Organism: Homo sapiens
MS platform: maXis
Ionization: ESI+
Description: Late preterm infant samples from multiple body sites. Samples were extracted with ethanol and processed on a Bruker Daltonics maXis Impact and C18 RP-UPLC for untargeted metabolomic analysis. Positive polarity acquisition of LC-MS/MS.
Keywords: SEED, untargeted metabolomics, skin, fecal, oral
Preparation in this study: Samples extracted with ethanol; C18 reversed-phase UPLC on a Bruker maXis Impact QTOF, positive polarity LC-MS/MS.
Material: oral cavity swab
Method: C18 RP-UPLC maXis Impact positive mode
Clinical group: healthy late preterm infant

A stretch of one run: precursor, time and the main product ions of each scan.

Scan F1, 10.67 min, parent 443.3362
```text
443.3353	999
389.1747	150
259.0354	92
315.0967	88
333.1119	73
179.0677	37
441.3194	36
123.1143	32
```

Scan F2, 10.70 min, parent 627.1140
```text
624.0352	999
447.2947	139
505.3390	118
563.3781	117
625.0329	116
117.0911	104
389.2536	103
621.4230	98
232.1150	86
174.0739	85
203.0942	84
409.2675	83
542.0078	82
623.0345	80
467.3120	74
380.2466	66
438.2928	65
175.1343	65
233.1745	62
554.3782	59
496.3362	54
249.0613	53
```

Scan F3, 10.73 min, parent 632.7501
```text
629.4323	999
629.7696	711
629.0991	648
630.1033	215
174.0747	133
621.4199	127
249.0630	121
203.0941	117
563.3804	109
539.2717	107
247.0480	106
261.1357	103
365.1468	101
630.4342	95
307.1047	84
305.0905	80
447.2958	80
175.0712	77
209.0318	69
423.1879	67
628.7682	66
389.2539	65
```

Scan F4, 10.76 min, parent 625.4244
```text
622.0314	999
623.0343	244
540.0077	102
477.9907	39
558.0184	38
475.9951	27
393.9718	20
```

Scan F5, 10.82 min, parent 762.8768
```text
467.3141	999
438.2924	907
117.0902	839
409.2701	803
679.4645	719
175.1333	640
447.2963	607
389.2550	599
467.8189	567
505.3317	567
737.4967	547
186.1277	534
525.3541	520
496.3316	498
233.1780	494
409.7716	492
621.4191	492
525.8544	480
554.3773	429
203.0973	421
99.0816	417
155.0797	417
```

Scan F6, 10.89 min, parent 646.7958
```text
337.1060	999
447.2938	387
174.0726	365
621.4208	362
563.3767	360
505.3412	328
438.2913	317
467.3159	316
389.2551	314
380.2482	310
409.2682	305
203.0948	298
313.2011	280
496.3395	276
232.1137	270
186.1240	247
261.1346	245
175.1364	226
117.0899	214
603.4093	208
305.0922	162
155.0791	157
```

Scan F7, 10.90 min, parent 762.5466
```text
117.0915	999
389.2517	973
447.2956	884
438.2906	796
380.2500	779
175.1345	771
467.3104	771
563.3774	707
496.3328	705
496.8321	665
525.3536	600
409.2722	584
186.1263	578
621.4212	562
233.1770	530
99.0795	518
679.4627	501
351.2262	490
505.3403	485
438.7896	455
738.5092	455
232.1138	425
```

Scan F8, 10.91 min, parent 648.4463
```text
648.4462	999
337.1063	273
447.2972	94
621.4203	83
389.2527	68
505.3370	65
563.3818	64
380.2462	61
467.3093	60
438.2908	58
409.2679	58
117.0900	53
174.0719	42
371.2442	42
232.1152	40
351.2286	37
215.1456	35
331.2125	34
496.3388	34
564.3789	34
338.1116	31
186.1273	30
```

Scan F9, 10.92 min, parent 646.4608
```text
447.2950	999
505.3376	792
621.4229	727
337.1042	701
389.2533	675
563.3796	544
438.2925	514
117.0916	513
380.2481	456
467.3108	415
232.1142	402
409.2720	372
496.3311	330
203.0937	302
313.2003	302
467.8109	297
409.7721	290
371.2433	289
380.7520	289
351.2239	280
233.1753	275
175.1335	270
```

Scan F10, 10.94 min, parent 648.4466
```text
648.4454	999
337.1071	167
447.2947	90
505.3394	79
389.2523	69
409.2711	62
621.4179	61
563.3787	58
438.2893	54
117.0908	47
174.0733	40
467.3096	39
496.3338	39
313.2008	34
380.2487	32
467.8120	32
203.0932	30
622.4265	29
506.3404	28
438.7876	28
331.2106	28
175.1343	28
```

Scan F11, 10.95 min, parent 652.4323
```text
649.1143	999
648.7827	972
337.1064	761
649.4507	410
249.0661	179
203.0941	177
232.1146	165
365.1469	157
621.4219	155
338.1097	148
174.0722	142
209.0343	137
423.1913	133
563.3810	127
539.2735	105
155.0808	104
447.2937	104
261.1346	103
175.0724	99
307.1046	99
117.0899	97
505.3296	95
```

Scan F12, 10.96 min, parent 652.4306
```text
337.1068	999
649.1144	910
648.7814	880
649.4518	499
174.0724	259
232.1170	210
209.0331	207
249.0633	205
203.0939	204
621.4201	204
338.1095	176
505.3345	149
563.3813	148
597.3135	137
307.1075	132
365.1446	132
423.1901	131
649.7835	129
447.2917	128
155.0776	121
247.0491	113
648.4457	113
```

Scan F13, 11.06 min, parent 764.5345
```text
764.5305	999
496.3331	179
525.3556	149
467.3114	138
563.3795	115
679.4676	115
175.1349	113
621.4200	107
232.1127	104
438.2907	103
612.4191	101
233.1775	95
447.2887	95
680.4666	88
554.3730	86
505.3355	85
117.0923	82
409.2701	82
380.2434	80
496.8433	79
389.2498	75
737.5070	75
```

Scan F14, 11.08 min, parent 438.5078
```text
438.5063	999
```

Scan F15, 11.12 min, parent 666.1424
```text
447.2971	999
117.0901	898
389.2504	873
467.3083	748
505.3351	732
563.3719	653
438.2925	607
174.0713	579
380.2488	576
232.1147	573
186.1246	561
621.4204	478
115.0751	432
233.1084	426
233.1757	423
409.2673	414
663.4717	398
175.1342	389
379.2459	371
409.7677	371
622.4297	349
496.3380	346
```

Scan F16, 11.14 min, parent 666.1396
```text
621.4203	999
447.2961	990
563.3766	847
505.3337	787
409.2663	695
467.3092	671
496.3310	658
380.2479	654
438.2912	639
389.2508	611
438.7911	609
174.0738	604
117.0898	536
232.1149	510
175.1345	420
467.8148	414
525.3487	388
448.2967	384
496.8279	375
409.7675	367
429.2852	367
331.2098	356
```

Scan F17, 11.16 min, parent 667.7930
```text
667.7938	999
447.2937	93
409.2660	80
380.2466	79
389.2533	79
505.3318	71
621.4234	69
438.2909	65
563.3777	59
117.0907	57
175.1361	46
467.3154	46
496.3350	44
438.7913	42
525.3636	36
467.8110	34
371.2430	32
232.1157	32
261.1364	30
186.1272	29
564.3744	28
603.4212	28
```

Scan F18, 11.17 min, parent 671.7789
```text
668.1275	999
668.4631	621
668.7969	385
174.0729	154
621.4230	135
669.1323	131
481.2301	124
261.1343	120
232.1161	111
203.0943	107
539.2695	107
667.7901	89
447.2931	81
423.1950	79
251.0594	71
175.0740	69
99.0817	69
564.3875	69
655.3588	67
249.0566	66
365.1442	66
622.4296	65
```

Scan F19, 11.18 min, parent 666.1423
```text
447.2949	999
505.3362	816
409.2709	770
621.4188	760
389.2529	751
438.2919	629
380.2484	628
563.3789	595
117.0909	565
467.3145	554
496.3326	441
622.4216	384
351.2258	356
554.3775	343
175.1328	340
233.1749	333
157.1046	320
203.0943	312
331.2104	311
232.1155	307
525.3575	304
506.3416	298
```

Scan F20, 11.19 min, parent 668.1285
```text
668.1279	999
447.2955	155
389.2515	133
563.3756	108
409.2724	101
505.3367	98
621.4212	89
467.3110	78
117.0907	75
438.2901	74
380.2507	71
496.3314	70
175.1344	68
351.2285	64
313.2015	56
174.0728	54
438.7886	49
525.3534	49
554.3803	43
307.1060	41
409.7738	39
496.8358	39
```

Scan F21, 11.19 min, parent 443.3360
```text
443.3355	999
315.0971	174
259.0364	133
389.1747	125
179.0692	91
333.1089	77
441.3177	35
343.1700	32
440.5206	31
```

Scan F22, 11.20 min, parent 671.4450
```text
668.1277	999
667.7952	877
668.4619	626
668.7946	243
249.0647	100
539.2747	89
669.1326	86
667.4635	80
203.0935	78
174.0723	72
261.1376	69
307.1075	58
655.3587	53
365.1485	53
563.3757	53
621.4166	52
232.1119	52
505.3356	49
423.1886	47
447.2922	44
597.3060	44
251.0640	43
```

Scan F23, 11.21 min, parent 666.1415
```text
447.2939	999
505.3388	988
621.4189	801
563.3809	795
409.2700	732
438.2896	612
117.0918	599
496.3324	582
389.2529	564
380.2473	548
175.1337	449
467.3151	431
233.1768	366
313.2023	358
331.2134	343
525.3564	327
186.1261	311
351.2301	311
371.2427	294
215.1451	286
157.1062	277
554.3778	277
```

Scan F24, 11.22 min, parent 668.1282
```text
668.1281	999
447.2957	143
389.2549	131
409.2713	123
438.2928	116
621.4220	113
505.3376	113
467.3100	103
563.3779	86
380.2465	68
496.3340	67
186.1242	58
525.3528	58
175.1343	54
313.2026	52
157.1076	50
622.4258	48
467.8116	48
117.0922	47
496.8369	46
380.7566	45
99.0795	41
```

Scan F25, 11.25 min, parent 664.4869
```text
447.2947	999
389.2537	913
563.3766	892
438.2906	809
621.4221	692
409.2696	685
467.3101	683
117.0914	611
505.3361	595
496.3353	532
380.2496	518
175.1332	509
525.3521	476
186.1262	454
467.8125	442
313.2009	428
448.2997	372
438.7929	356
157.1041	339
371.2441	336
506.3411	317
409.7711	304
```

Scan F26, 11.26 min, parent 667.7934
```text
667.7935	999
505.3372	90
447.2950	87
621.4220	85
389.2518	80
467.3117	66
563.3798	64
117.0915	59
438.2899	58
409.2692	55
380.2471	40
496.3316	38
175.1352	35
186.1249	33
525.3533	32
496.8326	28
380.7484	28
99.0809	27
554.3757	27
313.1973	26
467.8115	25
438.7966	25
```

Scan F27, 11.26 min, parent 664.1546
```text
447.2940	999
467.3123	990
505.3344	944
563.3801	903
389.2525	821
409.2690	802
117.0911	777
438.2902	775
621.4188	669
496.3323	655
175.1340	621
380.2467	588
438.7917	581
467.8115	569
525.3527	528
313.2026	486
496.8370	442
351.2286	441
186.1261	432
233.1769	428
371.2423	422
157.1226	402
```

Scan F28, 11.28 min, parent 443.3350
```text
443.3359	999
333.1130	93
389.1721	93
179.0685	85
259.0350	77
315.0942	48
371.1606	36
```

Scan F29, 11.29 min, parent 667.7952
```text
667.7941	999
447.2943	90
563.3781	81
505.3391	68
389.2503	66
409.2695	61
117.0917	59
621.4224	55
467.3114	52
438.2910	49
380.2436	38
525.3533	38
175.1347	34
371.2409	32
496.3322	32
313.2000	31
622.4200	30
99.0807	29
351.2269	29
409.7696	28
203.0929	27
331.2129	27
```

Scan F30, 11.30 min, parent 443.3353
```text
443.3370	999
353.6832	142
315.1027	132
389.1736	127
333.1094	110
352.6830	108
259.0368	101
354.1805	73
441.3146	64
179.0666	47
371.1652	36
440.5088	35
353.1816	33
```

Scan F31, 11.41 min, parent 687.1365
```text
687.1404	999
117.0915	110
447.2940	97
467.3076	86
496.3266	77
389.2525	72
563.3773	67
621.4271	66
438.2863	65
622.4241	57
505.3376	56
409.2672	53
679.4608	50
175.1300	50
313.2005	49
445.2730	49
351.2302	48
525.8538	46
186.1235	45
409.7722	44
380.2539	42
115.0782	40
```

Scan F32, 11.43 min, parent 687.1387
```text
687.1398	999
409.2708	93
563.3807	62
467.3109	61
679.4657	57
389.2513	57
438.2878	53
496.8289	46
525.3456	39
380.2564	39
117.0902	39
447.2891	37
680.4563	36
622.4192	34
371.2390	33
505.3311	32
467.8152	31
99.0805	31
448.3018	31
496.3386	30
313.1935	30
621.4175	30
```

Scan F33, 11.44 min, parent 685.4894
```text
467.3094	999
505.3371	976
438.2916	947
447.2944	938
621.4214	907
679.4674	900
563.3694	749
389.2535	720
525.3509	692
380.2485	673
117.0906	657
496.3348	619
157.1049	602
467.8139	593
186.1241	586
622.4286	517
175.1358	503
409.2668	477
215.1454	456
313.1998	446
680.4641	446
115.0768	430
```

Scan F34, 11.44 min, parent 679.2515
```text
365.1381	999
337.1060	535
366.1416	198
438.2919	122
389.2534	103
409.2730	101
447.2927	89
117.0911	88
505.3379	87
563.3828	86
467.3086	80
677.1270	79
175.1323	74
621.4228	71
338.1080	64
186.1268	61
496.8370	57
157.1047	51
676.7789	50
380.7486	43
367.1482	41
467.8095	40
```

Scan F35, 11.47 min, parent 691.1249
```text
687.4752	999
687.8101	817
688.1486	424
174.0730	186
688.4874	136
687.1442	120
232.1136	111
209.0346	111
679.4612	105
261.1373	100
249.0599	88
203.0958	85
365.1443	75
247.0439	72
563.3790	61
204.0919	59
447.2891	57
191.0191	54
99.0818	53
505.3310	51
655.3545	51
621.4183	49
```

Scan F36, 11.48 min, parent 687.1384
```text
687.1414	999
447.2939	86
679.4622	85
467.3116	80
505.3379	80
621.4196	64
438.2930	64
409.2705	58
117.0921	57
525.3514	53
496.3303	45
563.3804	44
389.2557	43
438.7898	43
380.2425	39
351.2243	38
313.2013	32
99.0792	32
564.3849	30
554.3716	28
175.1328	26
371.2421	25
```

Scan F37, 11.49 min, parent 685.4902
```text
438.2915	999
447.2936	920
679.4655	855
505.3374	792
409.2688	788
621.4218	742
563.3817	628
380.2487	568
117.0915	565
467.3098	520
175.1320	505
389.2523	475
496.3337	468
186.1256	357
331.2130	353
409.7720	351
157.1077	317
313.1945	313
525.3500	304
554.3723	283
680.4703	274
525.8507	268
```

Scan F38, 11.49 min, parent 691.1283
```text
687.4761	999
687.8097	828
688.1450	319
687.1436	245
688.4826	189
679.4624	95
203.0939	88
290.1613	77
174.0745	76
365.1472	73
621.4191	73
249.0627	73
99.0811	71
175.0698	71
597.3160	64
232.1133	54
261.1334	54
247.0510	52
447.2905	51
367.1443	50
688.8098	49
87.0461	47
```

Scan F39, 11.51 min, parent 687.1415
```text
687.1409	999
447.2932	100
679.4615	84
563.3781	71
117.0914	70
505.3396	66
621.4216	64
389.2523	59
409.2696	58
467.3121	57
438.2911	53
525.3536	41
186.1259	40
496.3309	39
380.2482	37
175.1321	37
564.3827	32
99.0804	30
331.2125	29
351.2290	29
467.8142	28
496.8357	28
```

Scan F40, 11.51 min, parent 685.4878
```text
447.2956	999
563.3775	839
621.4216	826
117.0917	818
389.2513	770
679.4614	741
438.2884	726
505.3378	686
409.2661	622
467.3141	558
496.3337	522
380.2475	498
175.1344	480
680.4662	450
157.1049	400
496.8348	394
371.2435	353
186.1270	353
525.3555	323
409.7657	319
313.2030	318
467.8087	315
```

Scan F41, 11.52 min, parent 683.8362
```text
447.2933	999
438.2915	942
467.3110	785
679.4587	783
505.3381	759
621.4192	754
563.3810	751
117.0914	719
389.2509	670
175.1334	635
409.2679	594
380.2454	581
496.3352	573
409.7716	506
313.1985	471
525.3548	406
371.2410	394
331.2096	390
365.1387	389
583.3967	349
438.7932	348
351.2270	334
```

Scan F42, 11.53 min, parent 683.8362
```text
447.2936	999
409.2695	815
679.4632	775
505.3364	721
438.2912	707
117.0916	701
389.2512	637
380.2490	589
467.3122	574
563.3780	556
621.4259	529
525.3559	480
175.1328	468
438.7935	440
496.3380	408
351.2271	391
157.1215	385
467.8138	382
186.1253	382
496.8348	370
554.3773	353
366.1426	340
```

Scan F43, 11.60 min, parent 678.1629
```text
365.1376	999
337.1049	430
447.2980	240
366.1429	198
389.2523	177
438.2851	176
467.3094	154
175.1327	149
117.0909	145
409.2726	145
505.3358	140
563.3779	118
313.1984	101
338.1072	92
496.3378	90
525.8509	83
380.2450	77
438.7898	76
409.7740	76
467.8145	73
621.4122	72
554.3785	70
```

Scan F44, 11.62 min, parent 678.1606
```text
365.1375	999
337.1057	461
438.2918	196
366.1422	184
409.2661	150
467.3133	148
117.0907	140
496.3330	138
175.1343	130
505.3383	118
525.3544	118
389.2532	115
447.2954	109
621.4205	109
380.7505	99
351.2289	94
563.3767	93
438.7877	85
380.2511	81
554.3762	77
467.8206	77
338.1079	73
```

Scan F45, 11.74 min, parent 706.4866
```text
706.4880	999
365.1361	653
467.3103	121
409.2695	115
366.1411	112
679.4606	87
496.3318	78
621.4215	68
447.2937	59
525.3549	59
438.2919	51
389.2539	49
313.1974	48
175.1362	45
117.0904	41
380.2477	39
505.3424	38
371.2421	37
233.1730	37
81.0306	35
496.8476	34
437.2831	31
```

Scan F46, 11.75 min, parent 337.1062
```text
337.1075	999
335.1843	193
115.9638	48
```

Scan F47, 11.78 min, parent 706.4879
```text
706.4876	999
365.1388	351
563.3768	85
438.2913	76
525.3537	75
679.4646	70
366.1411	59
467.3101	59
505.3381	55
175.1335	50
389.2493	50
447.2915	46
621.4194	40
409.2711	39
496.3309	36
117.0894	35
409.7694	30
380.2502	29
313.1997	29
583.3972	29
438.7919	28
467.8131	28
```

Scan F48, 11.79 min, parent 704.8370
```text
365.1379	999
679.4680	230
447.2939	221
621.4214	218
505.3339	211
409.2682	209
496.3322	207
389.2557	206
117.0906	204
563.3792	196
438.2927	186
467.3136	180
438.7928	155
380.2505	151
467.8104	136
525.3497	134
583.3887	124
175.1364	119
366.1447	116
409.7697	106
506.3431	101
380.7459	98
```

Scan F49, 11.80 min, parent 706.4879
```text
706.4877	999
365.1366	306
467.3101	88
117.0919	76
447.2946	68
679.4634	68
389.2534	62
505.3371	61
366.1400	60
563.3803	58
409.2737	55
438.2863	53
621.4210	52
496.3332	51
525.3534	47
380.2473	45
351.2286	40
409.7669	33
99.0813	33
554.3735	32
525.8572	28
583.3959	26
```

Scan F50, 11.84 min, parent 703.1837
```text
365.1362	999
409.2677	702
467.3113	581
447.2925	546
438.2904	516
496.3326	440
438.7925	430
175.1337	405
380.2452	405
389.2536	405
679.4609	403
621.4262	391
496.8305	367
505.3341	322
563.3836	318
525.3544	288
554.3655	279
313.2003	277
380.7498	252
117.0899	228
331.2127	228
409.7699	217
```

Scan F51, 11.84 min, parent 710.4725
```text
706.8236	999
707.1586	660
365.1384	378
707.4895	353
366.1419	146
706.4850	130
707.8242	67
708.1630	52
174.0697	42
679.4609	40
367.1420	34
621.4226	33
249.0619	28
232.1119	27
261.1328	27
290.1533	26
706.7277	25
99.0799	25
175.1306	25
707.0082	24
539.2785	22
289.1009	20
```

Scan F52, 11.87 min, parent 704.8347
```text
365.1376	999
447.2943	528
679.4653	474
467.3124	410
621.4225	395
438.2886	391
496.3328	390
505.3368	383
563.3793	333
117.0908	300
389.2515	298
175.1342	290
409.7700	284
380.2476	244
409.2672	239
438.7893	229
496.8382	223
467.8170	222
525.3560	213
186.1255	183
351.2248	178
233.1734	172
```

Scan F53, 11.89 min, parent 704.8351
```text
365.1364	999
447.2928	597
679.4611	545
389.2522	518
496.3320	476
505.3356	469
438.2901	464
409.2676	459
621.4200	449
175.1335	414
563.3776	414
467.3111	411
380.2494	376
525.3550	341
496.8306	282
438.7961	280
117.0909	254
554.3740	242
467.8139	235
313.2011	226
157.1226	218
680.4586	218
```

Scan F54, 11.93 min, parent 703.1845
```text
365.1377	999
679.4614	880
447.2901	869
467.3110	825
505.3343	779
438.2896	779
117.0911	773
389.2523	731
409.2658	724
380.2485	657
496.3314	636
563.3779	583
621.4242	558
496.8348	531
175.1335	480
438.7898	477
467.8100	461
157.1214	388
409.7709	336
371.2428	309
525.3502	307
351.2281	305
```

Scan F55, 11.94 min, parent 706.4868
```text
706.4877	999
365.1371	117
409.2686	60
467.3120	57
679.4615	56
438.2900	55
447.2925	48
496.3308	47
505.3349	46
621.4195	46
389.2493	45
563.3764	44
525.3495	38
380.2482	38
438.7930	37
117.0914	29
366.1398	27
351.2278	27
467.8102	26
409.7719	25
496.8328	24
175.1347	23
```

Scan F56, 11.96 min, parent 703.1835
```text
365.1369	999
409.2674	943
438.2896	933
505.3360	907
389.2512	866
467.3117	864
679.4639	864
447.2929	740
496.3312	679
175.1338	649
380.2460	643
621.4165	607
563.3747	533
525.3527	528
117.0907	524
496.8371	472
313.2017	441
554.3781	430
409.7711	425
467.8139	400
351.2259	371
233.1751	332
```

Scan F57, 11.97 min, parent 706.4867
```text
706.4879	999
365.1375	142
447.2902	55
409.2699	51
467.3108	49
496.3301	49
380.2483	43
525.3525	43
438.2889	43
505.3356	42
389.2515	41
679.4609	41
563.3777	36
621.4169	36
117.0912	34
438.7910	33
467.8135	32
409.7710	29
351.2256	28
366.1387	26
371.2430	25
448.2976	24
```

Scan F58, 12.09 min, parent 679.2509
```text
365.1360	999
337.1057	415
366.1402	244
338.1088	107
367.1411	23
```

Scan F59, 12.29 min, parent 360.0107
```text
105.0334	999
163.0757	937
164.0809	141
106.0380	83
250.9408	70
232.9290	67
215.0246	63
149.0621	52
158.9288	49
247.9305	49
```

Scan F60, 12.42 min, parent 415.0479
```text
149.0604	999
105.0337	297
283.0265	186
239.0008	180
150.9846	110
195.0104	107
212.9840	104
265.0149	73
168.9940	61
230.9962	55
150.0618	52
194.9758	38
151.9873	36
177.0004	34
213.9843	27
415.0438	25
106.0380	23
284.0279	22
371.0472	22
220.9912	20
```
